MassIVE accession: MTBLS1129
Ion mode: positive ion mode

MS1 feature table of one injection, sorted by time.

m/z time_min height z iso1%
217.059 1.03 4.0e3 - -
327.052 1.03 3.9e3 - -
327.057 1.04 3.4e3 - -
385.127 1.06 3.6e3 - -
195.961 1.06 4.4e3 - -
326.057 1.07 1.7e4 2 26
484.115 1.07 4.8e3 1 19
613.159 1.07 5.7e3 1 26
345.030 1.08 6.7e3 2 27
272.933 1.08 5.0e3 - -
257.979 1.10 5.9e3 - -
158.028 1.12 2.3e4 - -
189.007 1.12 3.9e3 - -
218.977 1.13 4.5e3 - -
255.942 1.14 7.7e3 - -
271.154 1.17 3.8e3 - -
195.962 1.18 4.5e3 - -
129.979 1.19 3.5e3 - -
257.975 1.20 6.3e3 - -
182.985 1.24 3.7e3 - -
239.966 1.24 3.5e3 - -
272.933 1.26 4.9e3 - -
203.034 1.26 7.1e3 - -
290.086 1.27 1.0e4 - -
255.945 1.27 8.4e3 - -
136.062 1.28 1.5e4 - -
218.151 1.28 1.1e4 - -
129.980 1.28 3.6e3 - -
145.001 1.29 3.5e3 - -
203.082 1.30 9.1e3 - -
255.942 1.30 8.3e3 - -
221.093 1.30 6.8e3 - -
158.961 1.31 6.7e3 - -
218.148 1.32 1.2e4 - -
348.070 1.32 3.5e3 1 13
236.999 1.33 3.5e3 - -
231.907 1.33 4.6e3 - -
257.979 1.34 6.1e3 - -
195.961 1.34 4.2e3 - -
307.907 1.34 3.4e3 - -
218.151 1.35 1.2e4 - -
272.936 1.35 5.0e3 - -
272.933 1.36 4.9e3 - -
195.965 1.36 4.6e3 - -
126.993 1.37 3.9e3 - -
257.975 1.38 6.5e3 - -
195.962 1.40 4.3e3 - -
316.052 1.40 6.1e3 - -
239.962 1.40 3.5e3 - -
257.975 1.42 6.3e3 - -
129.980 1.43 3.5e3 - -
241.979 1.46 3.5e3 - -
272.933 1.48 5.5e3 - -
236.073 1.49 2.0e4 - -
306.081 1.49 9.7e3 - -
284.099 1.49 5.3e3 - -
231.907 1.50 4.7e3 - -
119.035 1.50 4.2e3 - -
159.027 1.50 9.8e3 - -
371.051 1.50 5.5e3 - -
229.152 1.50 4.3e3 1 18
353.040 1.51 1.4e4 1 15
220.999 1.51 1.1e4 - -
141.000 1.52 1.6e4 - -
77.039 1.52 1.4e4 - -
194.155 1.52 1.3e4 - -
88.023 1.52 1.1e4 - -
163.028 1.52 1.1e4 - -
318.878 1.52 9.9e3 - -
231.911 1.52 9.8e3 - -
188.919 1.52 9.1e3 - -
151.035 1.52 8.8e3 - -
280.097 1.52 8.6e3 - -
220.874 1.52 8.2e3 - -
100.112 1.52 8.0e3 - -
368.847 1.52 5.5e3 - -
467.027 1.52 4.8e3 - -
101.950 1.52 4.1e3 - -
317.055 1.52 3.4e3 - -
239.966 1.53 3.7e3 - -
375.186 1.55 4.3e3 1 21
272.936 1.55 4.9e3 - -
236.995 1.55 3.5e3 - -
257.979 1.58 6.0e3 - -
215.092 1.60 7.0e3 - -
165.046 1.62 6.0e3 - -
129.980 1.63 3.5e3 - -
231.907 1.64 4.6e3 - -
239.969 1.64 3.6e3 - -
229.059 1.65 7.2e3 - -
231.910 1.66 4.4e3 - -
236.073 1.66 2.4e4 - -
195.961 1.67 4.2e3 - -
128.019 1.70 2.1e4 - -
306.658 1.70 6.5e3 2 26
160.987 1.71 1.3e4 - -
130.016 1.71 3.6e3 - -
203.034 1.72 9.1e3 - -
220.023 1.73 7.1e3 - -
231.907 1.74 4.7e3 - -
273.955 1.75 1.4e4 - -
118.122 1.75 9.0e3 1 9
187.055 1.75 5.6e3 - -
162.007 1.75 4.4e3 - -
257.979 1.75 7.3e3 - -
79.018 1.75 6.9e3 - -
239.966 1.75 3.5e3 - -
290.944 1.76 8.6e3 - -
185.559 1.76 3.6e3 - -
211.106 1.76 3.6e3 - -
340.161 1.77 4.6e3 2 29
134.117 1.77 1.1e4 1 7
293.075 1.78 9.1e3 1 13
185.023 1.78 7.5e3 - -
188.064 1.79 5.4e3 - -
422.748 1.79 3.9e3 2 47
275.077 1.79 3.5e3 - -
362.086 1.81 5.4e3 - -
239.966 1.82 4.1e3 - -
413.214 1.82 1.4e4 2 46
412.257 1.82 6.7e3 - -
432.189 1.82 4.3e3 2 43
285.667 1.83 6.7e3 - -
269.808 1.83 4.5e3 3 48
417.202 1.83 7.5e3 2 44
316.692 1.83 5.9e3 2 38
246.209 1.84 7.0e3 - -
236.999 1.84 3.5e3 - -
167.012 1.85 1.1e4 - -
231.907 1.85 4.1e3 - -
192.063 1.85 3.6e3 - -
272.933 1.85 5.6e3 - -
218.974 1.85 4.3e3 - -
351.166 1.86 1.4e4 2 39
370.136 1.86 4.9e3 2 32
271.670 1.87 8.5e3 2 50
640.304 1.87 1.4e4 1 29
355.036 1.87 1.1e4 2 22
327.060 1.87 9.8e3 2 23
136.062 1.87 7.6e3 - -
653.111 1.87 6.4e3 - -
630.085 1.87 6.3e3 1 24
358.603 1.87 6.3e3 - -
358.207 1.87 5.2e3 - -
334.518 1.87 3.7e3 - -
338.046 1.87 3.6e3 2 42
280.674 1.88 1.4e4 2 29
346.033 1.88 1.2e4 2 29
112.050 1.88 9.3e3 - -
542.066 1.88 8.7e3 1 18
299.648 1.88 5.4e3 2 27
560.341 1.88 4.6e3 1 30
331.641 1.88 4.5e3 - -
388.010 1.88 3.8e3 2 32
152.056 1.88 2.0e4 - -
354.030 1.88 9.7e3 2 24
236.070 1.88 9.3e3 - -
266.661 1.88 4.9e3 - -
335.056 1.88 3.9e3 - -
556.003 1.88 3.7e3 - -
669.106 1.89 7.5e3 1 23
378.213 1.89 5.0e3 3 48
488.754 1.89 3.7e3 - -
678.355 1.89 3.5e3 - -
477.766 1.89 6.3e3 - -
479.579 1.89 4.9e3 2 43
656.369 1.89 4.0e3 - -
716.391 1.90 1.3e4 - -
738.374 1.90 9.7e3 1 32
358.701 1.90 8.1e3 2 41
493.292 1.90 3.9e3 2 44
263.071 1.90 1.2e4 1 13
486.285 1.90 4.2e3 - -
210.050 1.90 4.0e3 - -
188.069 1.91 8.8e3 - -
234.059 1.91 8.1e3 - -
654.095 1.91 6.2e3 1 23
245.061 1.91 6.2e3 - -
534.192 1.91 4.5e3 - -
102.046 1.91 2.3e4 - -
91.054 1.91 2.1e4 1 7
119.073 1.91 1.7e4 - -
267.029 1.91 1.6e4 1 12
131.049 1.91 1.4e4 - -
333.994 1.91 1.1e4 1 12
93.070 1.91 1.1e4 - -
204.033 1.91 9.8e3 - -
572.134 1.91 9.8e3 - -
302.001 1.91 9.4e3 - -
77.038 1.91 9.2e3 - -
453.066 1.91 6.8e3 1 24
391.094 1.91 6.6e3 - -
117.057 1.91 5.5e3 - -
533.292 1.91 4.3e3 - -
286.574 1.91 4.1e3 2 29
388.085 1.91 3.9e3 - -
352.002 1.91 3.8e3 - -
488.282 1.92 7.7e3 1 23
251.045 1.92 6.2e3 - -
281.113 1.92 1.4e4 1 13
304.160 1.92 8.5e3 1 14
244.645 1.92 8.4e3 - -
417.244 1.92 5.4e3 1 21
308.139 1.92 3.5e3 - -
573.142 1.93 3.6e3 - -
363.555 1.93 3.4e3 - -
320.096 1.94 1.8e4 1 12
421.757 1.94 4.3e3 2 46
479.288 1.94 3.4e3 - -
367.150 1.94 1.2e4 - -
294.689 1.94 4.6e3 - -
472.279 1.94 4.4e3 2 59
309.508 1.95 1.9e4 3 53
463.756 1.95 7.8e3 2 56
443.771 1.95 7.0e3 2 46
483.277 1.95 5.3e3 2 51
454.761 1.95 5.1e3 2 48
407.213 1.95 4.2e3 2 40
593.302 1.96 8.2e3 1 33
474.248 1.96 2.1e4 3 70
398.213 1.96 6.5e3 3 63
486.896 1.96 6.1e3 - -
365.426 1.96 5.6e3 2 31
386.687 1.96 3.8e3 - -
356.190 1.97 2.1e4 - -
284.951 1.97 5.9e3 - -
240.102 1.97 5.7e3 - -
239.126 1.97 5.4e3 - -
257.979 1.97 5.4e3 - -
365.676 1.97 3.7e3 - -
346.963 1.97 3.5e3 - -
488.233 1.97 1.3e4 1 24
250.093 1.97 1.1e4 - -
335.514 1.97 7.2e3 3 51
136.062 1.97 6.3e3 - -
263.596 1.97 4.3e3 - -
574.128 1.98 1.3e4 1 21
409.895 1.98 9.3e3 - -
306.543 1.98 6.9e3 2 24
410.235 1.98 5.4e3 - -
167.549 1.98 4.0e3 - -
342.167 1.98 3.6e3 - -
430.205 1.98 8.6e3 2 39
552.736 1.98 5.8e3 2 39
502.764 1.98 4.9e3 - -
328.134 1.98 3.8e3 - -
509.219 1.99 2.1e4 2 45
408.223 1.99 2.0e4 2 40
487.237 1.99 1.3e4 2 40
324.172 1.99 8.9e3 2 41
285.134 1.99 7.0e3 3 36
498.231 1.99 6.5e3 2 55
520.211 1.99 6.1e3 2 52
427.194 1.99 5.9e3 - -
343.142 1.99 5.3e3 - -
328.696 1.99 4.5e3 2 49
337.810 1.99 4.0e3 3 48
265.080 1.99 8.4e3 - -
648.309 1.99 5.0e3 - -
506.211 1.99 4.2e3 2 42
419.212 1.99 3.6e3 - -
431.224 2.00 6.6e3 - -
239.969 2.00 4.6e3 - -
372.186 2.00 3.5e3 3 64
359.538 2.00 2.3e4 3 59
269.909 2.00 1.7e4 - -
221.093 2.00 1.6e4 - -
270.158 2.00 1.1e4 - -
330.528 2.00 5.8e3 3 57
202.013 2.00 4.8e3 - -
416.548 2.01 3.8e3 3 70
175.086 2.01 3.5e3 - -
364.876 2.01 2.1e4 3 62
472.761 2.01 5.1e3 - -
546.802 2.01 4.3e3 2 43
198.941 2.02 1.3e4 - -
280.100 2.02 1.1e4 - -
318.878 2.02 1.1e4 - -
88.023 2.02 9.8e3 - -
231.907 2.02 7.5e3 - -
77.038 2.02 7.2e3 - -
361.209 2.02 4.2e3 - -
101.950 2.02 4.2e3 - -
381.701 2.02 1.5e4 2 29
397.218 2.02 1.3e4 - -
599.277 2.02 1.1e4 - -
512.244 2.02 7.3e3 - -
291.139 2.02 7.3e3 - -
338.091 2.02 5.0e3 - -
403.715 2.03 4.7e3 2 49
517.261 2.04 2.1e4 1 23
223.439 2.04 8.8e3 - -
306.672 2.04 7.1e3 - -
338.617 2.04 5.1e3 - -
329.673 2.04 4.0e3 - -
353.624 2.04 3.8e3 2 35
326.142 2.04 3.7e3 - -
325.646 2.04 3.5e3 - -
407.690 2.04 1.7e4 2 43
446.199 2.04 1.3e4 2 40
201.124 2.04 1.2e4 - -
297.802 2.04 1.0e4 - -
279.092 2.04 8.3e3 - -
438.214 2.04 6.1e3 - -
352.198 2.04 5.9e3 - -
326.661 2.04 3.7e3 2 50
285.152 2.05 8.3e3 - -
477.245 2.05 3.8e3 1 33
324.681 2.05 5.8e3 2 37
406.204 2.05 3.7e3 - -
187.098 2.06 6.6e3 2 25
472.238 2.06 5.8e3 - -
431.547 2.06 3.8e3 3 78
126.989 2.06 4.3e3 - -
411.196 2.06 3.5e3 - -
446.907 2.07 7.2e3 3 64
335.434 2.07 4.7e3 - -
335.682 2.07 4.5e3 - -
330.931 2.07 4.2e3 2 34
295.127 2.07 1.2e4 - -
502.246 2.07 6.2e3 1 34
70.013 2.07 5.2e3 - -
352.652 2.07 5.0e3 2 38
377.673 2.07 4.7e3 2 44
586.767 2.08 8.6e3 2 60
575.779 2.08 5.5e3 2 60
360.200 2.08 3.9e3 3 51
389.181 2.09 5.4e3 - -
195.094 2.09 4.4e3 - -
309.168 2.09 8.6e3 2 35
417.714 2.09 8.6e3 2 46
300.162 2.09 6.9e3 - -
304.160 2.09 5.3e3 - -
617.322 2.09 4.3e3 - -
417.242 2.09 3.8e3 - -
129.980 2.09 3.7e3 - -
175.119 2.09 3.5e3 - -
274.646 2.10 6.8e3 - -
257.975 2.10 5.8e3 - -
439.182 2.10 4.7e3 - -
236.999 2.10 3.7e3 - -
403.714 2.10 3.5e3 - -
438.721 2.10 4.0e3 - -
448.239 2.11 2.4e4 1 20
481.244 2.11 3.5e3 2 61
217.258 2.11 1.5e4 - -
195.123 2.11 7.2e3 - -
257.979 2.11 5.3e3 - -
233.077 2.11 5.2e3 - -
218.109 2.12 2.3e4 - -
416.286 2.12 2.2e4 1 21
341.253 2.12 8.4e3 1 21
243.599 2.12 6.0e3 - -
433.224 2.12 5.4e3 2 47
227.621 2.12 4.9e3 - -
382.160 2.13 6.1e3 - -
455.220 2.13 5.5e3 - -
271.633 2.14 2.3e4 - -
384.116 2.14 1.2e4 1 13
542.251 2.14 7.6e3 1 50
340.199 2.14 5.0e3 - -
358.208 2.14 4.7e3 - -
302.687 2.14 4.0e3 - -
327.159 2.14 3.6e3 - -
301.699 2.14 3.6e3 - -
290.605 2.15 6.1e3 2 32
300.688 2.15 3.7e3 - -
409.172 2.15 3.5e3 - -
406.200 2.15 1.2e4 2 36
461.251 2.15 1.1e4 1 22
551.232 2.15 9.8e3 2 57
307.504 2.15 6.5e3 3 51
417.243 2.15 5.7e3 - -
562.222 2.15 4.8e3 2 53
242.776 2.16 2.0e4 - -
688.358 2.16 1.7e4 1 29
373.147 2.16 1.5e4 3 49
532.259 2.16 1.5e4 2 57
201.123 2.16 1.5e4 1 11
247.128 2.16 1.5e4 1 11
559.217 2.16 1.4e4 2 52
341.846 2.16 1.1e4 3 60
463.755 2.16 1.0e4 2 44
270.629 2.16 9.6e3 - -
355.172 2.16 8.8e3 3 73
390.213 2.16 7.4e3 - -
229.118 2.16 7.3e3 - -
258.182 2.16 6.9e3 2 23
336.168 2.16 6.9e3 3 53
250.103 2.16 5.5e3 - -
617.323 2.16 5.3e3 - -
521.504 2.16 5.2e3 - -
355.671 2.16 5.0e3 2 67
501.143 2.16 5.0e3 2 51
367.823 2.16 4.9e3 3 72
270.878 2.16 4.9e3 - -
382.633 2.16 4.9e3 2 34
466.236 2.16 3.9e3 2 36
515.352 2.16 3.5e3 - -
374.644 2.16 3.5e3 - -
